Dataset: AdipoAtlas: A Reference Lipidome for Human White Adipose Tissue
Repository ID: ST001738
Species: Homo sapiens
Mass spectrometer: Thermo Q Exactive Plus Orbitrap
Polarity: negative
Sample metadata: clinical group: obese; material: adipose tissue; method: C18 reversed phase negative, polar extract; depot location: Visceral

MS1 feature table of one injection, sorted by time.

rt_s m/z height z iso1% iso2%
1663 328.840 6.3e4 - - -
1663 374.837 4.9e4 - - -
1663 324.852 4.5e4 - - -
1663 238.893 3.1e5 - - -
1663 240.892 1.4e5 - - -
1663 457.839 9.9e4 - - -
1663 553.788 5.0e4 - - -
1664 327.881 3.6e5 - - -
1664 350.871 1.6e5 - - -
1664 329.879 1.5e5 - - -
1664 225.822 1.2e5 - - -
1664 127.924 1.0e5 - - -
1664 189.863 7.8e4 - - -
1664 551.790 6.8e4 - - -
1664 633.753 6.4e4 - - -
1664 565.766 5.6e4 - - -
1664 354.844 5.5e4 - - -
1664 398.865 5.2e4 - - -
1664 290.838 5.1e4 - - -
1664 323.852 4.2e4 - - -
1664 152.925 1.1e6 - - -
1664 216.863 9.0e5 1 3 87
1664 206.972 7.3e5 - - -
1664 282.883 4.0e5 - - -
1664 176.869 3.1e5 - - -
1664 220.859 1.9e5 - - -
1664 178.921 8.7e4 - - -
1664 352.869 7.3e4 - - -
1664 548.793 7.1e4 - - -
1664 567.764 4.9e4 - - -
1664 330.838 4.9e4 - - -
1665 154.923 5.0e5 - - -
1665 395.868 2.5e5 - - -
1665 525.826 1.7e5 - - -
1665 223.824 1.3e5 - - -
1665 191.861 8.7e4 - - -
1665 105.936 5.9e4 - - -
1665 335.836 5.6e4 - - -
1665 635.751 5.4e4 - - -
1665 595.811 5.1e4 - - -
1665 146.876 4.2e4 - - -
1665 188.868 4.1e4 - - -
1665 397.866 1.1e5 - - -
1665 333.837 1.1e5 - - -
1665 199.921 8.8e4 - - -
1665 437.806 7.7e4 - - -
1666 125.926 2.1e5 - - -
1666 356.827 6.4e4 - - -
1666 550.791 6.2e4 - - -
1666 153.933 2.0e5 - - -
1666 505.793 1.0e5 - - -
1667 503.796 1.3e5 - - -
1667 463.856 1.1e5 - - -
1667 155.931 9.3e4 - - -
1667 435.808 8.1e4 - - -
1667 130.967 7.1e4 - - -
1667 169.915 5.6e4 - - -
1667 452.811 7.6e4 - - -
1667 463.795 4.9e4 - - -
1668 454.809 6.1e4 - - -
1668 142.896 3.4e5 - - -
1668 288.840 1.1e5 - - -
1668 531.783 4.3e4 - - -
1668 266.809 4.1e4 - - -
1669 197.923 1.6e5 - - -
1669 176.923 1.9e5 - - -
1669 220.913 9.8e4 - - -
1670 161.885 9.8e4 - - -
1670 159.889 1.0e5 - - -
1670 373.838 4.4e4 - - -
1670 174.953 4.3e4 - - -
1671 401.825 7.2e4 - - -
1671 205.877 6.5e4 - - -
1671 222.911 4.9e4 - - -
1671 271.867 4.4e4 - - -
1671 161.888 4.6e4 - - -
1672 160.897 7.3e4 - - -
1672 441.825 4.6e4 - - -
1673 203.879 1.1e5 - - -
1673 259.783 5.3e4 - - -
1673 257.785 5.1e4 - - -
1673 161.884 6.6e4 - - -
1676 163.882 4.1e4 - - -
1677 218.861 2.7e5 - - -
1678 159.887 2.7e5 - - -
1678 465.854 4.8e4 - - -
1680 339.854 5.2e4 - - -
1681 265.910 4.3e4 - - -
1682 226.869 6.7e4 - - -
1685 238.894 8.7e4 - - -
1685 100.904 6.5e5 - - -
1685 294.856 4.2e4 - - -
1689 333.898 1.4e5 - - -
1690 202.799 8.4e4 - - -
1692 216.909 9.5e4 - - -
1693 335.896 7.0e4 - - -
1695 288.900 6.1e4 - - -
1698 238.757 7.1e4 - - -
1698 108.935 1.0e6 - - -
1698 100.905 5.7e5 - - -
1699 272.899 5.7e4 - - -
1702 112.985 1.0e6 - - -
1703 230.766 1.1e6 - - -
1704 100.905 4.8e5 - - -
1709 202.798 4.5e4 - - -
1709 401.885 7.0e4 - - -
1714 164.842 1.0e5 - - -
1714 202.798 4.5e4 - - -
1731 206.973 7.3e5 - - -
1737 164.842 4.3e4 - - -
1737 167.837 8.2e4 - - -
1738 169.833 6.7e4 - - -
1755 206.973 8.8e5 - - -
1762 198.803 8.0e4 - - -
1763 206.973 9.3e5 - - -
1776 198.803 5.9e4 - - -
1778 206.973 9.6e5 - - -
1782 198.803 5.2e4 - - -
1789 198.803 5.3e4 - - -
1793 198.803 4.4e4 - - -
1797 198.803 4.7e4 - - -
1806 198.803 4.1e4 - - -
1808 198.803 4.4e4 - - -
1826 206.973 1.1e6 - - -
